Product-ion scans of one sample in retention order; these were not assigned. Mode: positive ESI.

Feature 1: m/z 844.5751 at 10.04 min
(146.9789 : 7)|(184.0682 : 5)|(215.1505 : 3)|(226.9465 : 5)|(575.4907 : 4)|(721.4805 : 6)|(780.5383 : 15)|(781.5453 : 7)|(819.8701 : 3)|(844.5725 : 100)

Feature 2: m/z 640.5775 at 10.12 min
(158.9627 : 3)|(216.9195 : 5)|(226.9497 : 4)|(255.2285 : 43)|(265.9589 : 4)|(283.2582 : 100)|(284.2633 : 19)|(311.2883 : 38)|(312.2931 : 14)|(640.5812 : 30)

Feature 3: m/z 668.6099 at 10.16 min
(90.9756 : 2)|(158.9609 : 5)|(226.9473 : 14)|(283.2582 : 98)|(284.2625 : 20)|(311.2895 : 100)|(312.2928 : 25)|(313.2976 : 2)|(622.0178 : 3)|(668.6100 : 42)

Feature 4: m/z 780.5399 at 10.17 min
(146.9791 : 58)|(184.0691 : 100)|(575.4921 : 10)|(597.4748 : 31)|(598.4798 : 16)|(599.4874 : 10)|(721.4686 : 31)|(722.4733 : 16)|(723.4815 : 15)|(780.5381 : 49)

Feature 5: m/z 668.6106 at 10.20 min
(158.9620 : 6)|(226.9468 : 13)|(283.2589 : 90)|(284.2613 : 20)|(309.2744 : 2)|(311.2895 : 100)|(312.2928 : 21)|(313.2948 : 2)|(622.0239 : 3)|(668.6085 : 35)

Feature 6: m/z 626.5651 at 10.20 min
(226.9457 : 35)|(255.2271 : 45)|(269.2428 : 72)|(270.2460 : 15)|(283.2577 : 78)|(284.2602 : 17)|(297.2724 : 28)|(623.0241 : 100)|(624.0262 : 40)|(626.5651 : 57)

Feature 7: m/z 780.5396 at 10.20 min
(146.9789 : 68)|(184.0694 : 100)|(575.4950 : 19)|(597.4754 : 31)|(598.4835 : 11)|(599.4894 : 13)|(721.4664 : 29)|(722.4697 : 22)|(723.4813 : 14)|(780.5424 : 47)

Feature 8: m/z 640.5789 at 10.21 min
(226.9474 : 5)|(255.2269 : 30)|(256.2270 : 7)|(283.2587 : 100)|(284.2624 : 20)|(311.2888 : 31)|(312.2914 : 9)|(638.6027 : 4)|(638.7538 : 19)|(640.5800 : 29)

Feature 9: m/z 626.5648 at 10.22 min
(158.9617 : 20)|(216.9184 : 19)|(226.9471 : 22)|(255.2252 : 44)|(269.2441 : 56)|(283.2581 : 72)|(297.2736 : 32)|(623.0229 : 100)|(624.0270 : 51)|(626.5616 : 41)

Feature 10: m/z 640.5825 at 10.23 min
(158.9600 : 5)|(216.9187 : 6)|(255.2267 : 39)|(283.2583 : 100)|(284.2608 : 20)|(311.2890 : 39)|(312.2902 : 5)|(638.5916 : 5)|(638.7543 : 10)|(640.5790 : 35)

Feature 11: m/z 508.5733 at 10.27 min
(129.9848 : 2)|(158.9590 : 2)|(256.2599 : 2)|(256.2954 : 2)|(264.2602 : 3)|(282.2720 : 2)|(490.5224 : 2)|(492.5406 : 2)|(506.5589 : 5)|(508.5745 : 100)

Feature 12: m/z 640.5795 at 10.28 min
(226.9479 : 5)|(255.2273 : 31)|(256.2314 : 9)|(283.2578 : 100)|(284.2596 : 20)|(311.2905 : 37)|(312.2932 : 8)|(638.5924 : 5)|(638.7574 : 39)|(640.5778 : 39)

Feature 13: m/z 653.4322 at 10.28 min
(158.9606 : 7)|(226.9487 : 21)|(269.2431 : 33)|(283.2599 : 100)|(284.2669 : 9)|(297.2371 : 9)|(297.2730 : 42)|(298.2748 : 8)|(311.2872 : 35)|(653.4293 : 64)

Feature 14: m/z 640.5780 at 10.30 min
(129.9852 : 7)|(255.2272 : 40)|(256.2331 : 9)|(283.2576 : 100)|(284.2621 : 35)|(311.2893 : 48)|(312.2922 : 8)|(638.5952 : 8)|(638.7543 : 43)|(640.5800 : 45)

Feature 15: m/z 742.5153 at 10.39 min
(255.2269 : 47)|(265.9576 : 9)|(283.2587 : 100)|(284.2615 : 18)|(311.2885 : 37)|(312.2894 : 16)|(340.3174 : 37)|(380.3066 : 11)|(603.5245 : 10)|(742.5161 : 66)

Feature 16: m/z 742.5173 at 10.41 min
(226.9471 : 17)|(255.2278 : 44)|(265.9572 : 19)|(283.2585 : 100)|(284.2629 : 15)|(311.2900 : 40)|(312.2843 : 19)|(340.3141 : 40)|(603.5287 : 19)|(742.5173 : 73)

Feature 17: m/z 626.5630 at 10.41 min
(226.9474 : 46)|(255.2287 : 47)|(269.2436 : 61)|(283.2580 : 82)|(623.0215 : 100)|(624.0283 : 39)|(624.0822 : 62)|(624.4152 : 70)|(624.7507 : 34)|(626.5638 : 41)

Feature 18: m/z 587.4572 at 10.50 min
(158.9577 : 3)|(199.1655 : 8)|(227.1964 : 5)|(255.2261 : 17)|(283.2606 : 5)|(311.2860 : 4)|(558.0070 : 3)|(584.5183 : 4)|(585.5192 : 3)|(587.4556 : 100)

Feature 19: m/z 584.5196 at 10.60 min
(90.9742 : 7)|(158.9623 : 8)|(199.1666 : 28)|(226.9487 : 13)|(227.1937 : 11)|(255.2280 : 100)|(256.2318 : 16)|(283.2596 : 26)|(311.2912 : 23)|(584.5194 : 28)

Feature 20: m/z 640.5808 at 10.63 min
(129.9850 : 4)|(226.9461 : 3)|(255.2280 : 32)|(256.2321 : 7)|(265.9611 : 3)|(283.2593 : 100)|(284.2624 : 22)|(311.2903 : 37)|(312.2925 : 11)|(640.5791 : 31)

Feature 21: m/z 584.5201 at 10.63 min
(158.9615 : 9)|(199.1666 : 19)|(226.9473 : 10)|(227.1974 : 24)|(255.2287 : 100)|(256.2322 : 17)|(283.2582 : 29)|(284.2624 : 6)|(311.2899 : 20)|(584.5186 : 31)

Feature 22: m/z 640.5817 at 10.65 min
(129.9855 : 4)|(255.2289 : 33)|(256.2287 : 7)|(265.9587 : 2)|(283.2594 : 100)|(284.2637 : 22)|(285.2664 : 3)|(311.2899 : 32)|(312.2941 : 8)|(640.5807 : 28)

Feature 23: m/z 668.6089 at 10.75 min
(129.9873 : 9)|(158.9608 : 24)|(226.9489 : 79)|(283.2587 : 100)|(284.2608 : 13)|(309.2756 : 12)|(311.2901 : 83)|(312.2957 : 22)|(362.9226 : 8)|(668.6100 : 31)

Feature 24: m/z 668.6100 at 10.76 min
(90.9761 : 16)|(158.9623 : 38)|(226.9478 : 89)|(265.9572 : 10)|(283.2590 : 100)|(284.2597 : 22)|(309.2715 : 6)|(311.2911 : 98)|(312.2949 : 23)|(668.6073 : 47)

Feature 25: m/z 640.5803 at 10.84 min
(255.2283 : 36)|(256.2324 : 6)|(283.2595 : 100)|(284.2623 : 21)|(285.2639 : 2)|(311.2902 : 38)|(312.2940 : 7)|(640.5805 : 33)

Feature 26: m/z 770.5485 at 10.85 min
(158.9626 : 12)|(226.9477 : 57)|(283.2584 : 78)|(284.2610 : 15)|(311.2898 : 64)|(312.2938 : 22)|(340.3164 : 29)|(368.3467 : 33)|(369.3499 : 13)|(770.5502 : 100)

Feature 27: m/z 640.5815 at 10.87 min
(255.2288 : 38)|(256.2333 : 7)|(283.2598 : 100)|(284.2630 : 21)|(311.2903 : 35)|(312.2945 : 9)|(640.5840 : 27)

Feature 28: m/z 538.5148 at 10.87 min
(129.9857 : 6)|(252.2653 : 13)|(253.2688 : 4)|(264.2652 : 100)|(265.2688 : 19)|(265.9592 : 3)|(282.2750 : 22)|(283.2774 : 3)|(520.5045 : 2)|(536.6052 : 11)

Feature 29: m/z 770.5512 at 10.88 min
(158.9624 : 19)|(226.9481 : 100)|(265.9581 : 16)|(283.2594 : 63)|(284.2642 : 14)|(311.2881 : 57)|(340.3175 : 22)|(362.9224 : 24)|(368.3494 : 24)|(770.5529 : 50)

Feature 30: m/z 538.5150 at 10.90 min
(129.9865 : 4)|(252.2644 : 9)|(264.2651 : 100)|(265.2682 : 18)|(265.9583 : 2)|(282.2760 : 15)|(283.2796 : 4)|(520.4991 : 4)|(536.6071 : 7)

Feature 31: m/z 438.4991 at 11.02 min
(129.9866 : 10)|(438.4984 : 100)

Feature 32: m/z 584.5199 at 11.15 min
(158.9615 : 8)|(199.1664 : 25)|(226.9509 : 9)|(227.1977 : 26)|(255.2288 : 100)|(256.2319 : 20)|(283.2593 : 22)|(311.2910 : 26)|(312.2948 : 6)|(584.5211 : 29)

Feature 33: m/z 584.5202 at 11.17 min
(158.9624 : 6)|(199.1657 : 31)|(226.9491 : 6)|(227.1983 : 17)|(255.2284 : 100)|(256.2322 : 18)|(283.2614 : 32)|(311.2906 : 30)|(312.2950 : 7)|(584.5229 : 35)

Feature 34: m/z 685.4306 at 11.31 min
(158.9627 : 2)|(226.9482 : 4)|(283.2628 : 2)|(297.2745 : 2)|(311.2932 : 5)|(682.1298 : 2)|(682.4594 : 5)|(682.6342 : 2)|(682.7973 : 3)|(685.4319 : 100)

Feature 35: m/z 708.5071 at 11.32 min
(226.9490 : 20)|(265.9597 : 19)|(495.2629 : 69)|(496.2657 : 20)|(551.3245 : 89)|(552.3270 : 27)|(607.3865 : 100)|(608.3925 : 39)|(663.4496 : 68)|(664.4528 : 35)

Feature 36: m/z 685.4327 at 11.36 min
(311.2899 : 1)|(685.4318 : 100)

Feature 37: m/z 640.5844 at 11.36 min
(129.9876 : 3)|(226.9498 : 2)|(255.2290 : 35)|(256.2317 : 6)|(283.2604 : 100)|(284.2645 : 22)|(285.2639 : 3)|(311.2919 : 39)|(312.2947 : 8)|(640.5836 : 34)

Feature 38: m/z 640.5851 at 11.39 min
(255.2296 : 35)|(256.2334 : 7)|(283.2606 : 100)|(284.2633 : 19)|(311.2920 : 34)|(312.2986 : 7)|(640.5842 : 31)

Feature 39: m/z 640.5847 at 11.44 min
(255.2294 : 29)|(256.2332 : 7)|(283.2603 : 100)|(284.2642 : 21)|(285.2655 : 2)|(311.2911 : 34)|(312.2963 : 8)|(640.5846 : 37)

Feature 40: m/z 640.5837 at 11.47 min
(255.2298 : 33)|(256.2325 : 6)|(283.2607 : 100)|(284.2635 : 21)|(311.2923 : 31)|(312.2961 : 7)|(640.5844 : 34)

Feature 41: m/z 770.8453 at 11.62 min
(90.9774 : 6)|(158.9635 : 16)|(226.9488 : 100)|(227.9529 : 6)|(265.9623 : 5)|(294.9361 : 10)|(362.9231 : 25)|(430.9101 : 14)|(498.8965 : 3)|(727.4739 : 2)

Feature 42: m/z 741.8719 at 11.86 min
(90.9770 : 8)|(129.9868 : 31)|(158.9621 : 25)|(197.9688 : 11)|(200.9524 : 6)|(226.9494 : 95)|(265.9614 : 100)|(362.9266 : 16)|(401.9366 : 12)|(599.5009 : 9)

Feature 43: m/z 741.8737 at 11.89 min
(90.9778 : 6)|(129.9858 : 16)|(158.9613 : 23)|(226.9493 : 88)|(265.9601 : 100)|(266.9625 : 7)|(362.9274 : 7)|(401.9371 : 13)|(430.9184 : 7)|(469.9211 : 7)

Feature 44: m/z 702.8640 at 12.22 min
(90.9769 : 6)|(158.9637 : 22)|(184.0728 : 4)|(226.9507 : 100)|(227.9541 : 4)|(294.9373 : 6)|(362.9238 : 13)|(430.9142 : 7)

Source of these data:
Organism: Mus musculus
Mass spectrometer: impact
Preparation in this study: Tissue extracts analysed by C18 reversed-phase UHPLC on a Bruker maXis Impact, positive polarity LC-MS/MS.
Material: uterus
Method: C18 RP-UHPLC positive maXis Impact
Tags: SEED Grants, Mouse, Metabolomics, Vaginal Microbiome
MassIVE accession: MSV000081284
